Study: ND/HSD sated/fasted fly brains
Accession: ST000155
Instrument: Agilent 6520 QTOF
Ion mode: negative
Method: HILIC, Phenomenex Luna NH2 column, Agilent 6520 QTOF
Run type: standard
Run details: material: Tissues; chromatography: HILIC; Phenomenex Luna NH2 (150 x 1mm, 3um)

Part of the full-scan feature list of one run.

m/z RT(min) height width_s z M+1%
120.038 4.45 1.4e3 54 - -
794.006 4.45 6.2e2 21 - -
432.275 4.45 5.9e2 18 - -
881.025 4.45 5.9e2 52 - -
312.171 4.47 9.4e2 11 - -
199.169 4.47 7.4e2 20 - -
706.996 4.47 7.0e2 25 - -
994.028 4.47 5.1e2 19 - -
233.045 4.48 5.4e2 14 - -
391.018 4.50 9.3e2 15 - -
241.214 4.50 5.6e2 11 - -
249.027 4.52 1.3e3 14 - -
339.326 4.52 1.3e3 18 1 29
155.949 4.52 8.7e2 16 - -
235.180 4.52 8.7e2 55 - -
195.045 4.52 5.6e2 32 - -
288.993 4.53 5.0e2 14 - -
121.030 4.55 6.5e2 25 - -
94.981 4.55 5.7e2 22 - -
370.864 4.58 5.5e2 19 - -
253.077 4.58 5.3e2 8 - -
1031.979 4.63 9.1e2 28 - -
234.921 4.65 1.1e3 19 - -
325.184 4.68 8.2e2 13 - -
312.298 4.68 5.8e2 18 - -
248.044 4.70 9.8e2 20 - -
271.085 4.72 6.6e2 30 - -
1042.045 4.73 8.2e2 55 - -
192.905 4.73 7.3e2 4 - -
390.812 4.73 5.4e2 38 - -
285.044 4.75 1.1e3 10 - -
150.941 4.75 5.7e2 8 - -
261.057 4.80 9.6e2 78 - -
233.045 4.80 8.2e2 9 - -
794.004 4.80 5.8e2 11 - -
709.940 4.80 5.6e2 40 - -
205.159 4.80 5.3e2 13 - -
285.046 4.82 9.8e2 97 - -
297.276 4.82 7.6e2 6 - -
249.030 4.83 1.3e3 9 - -
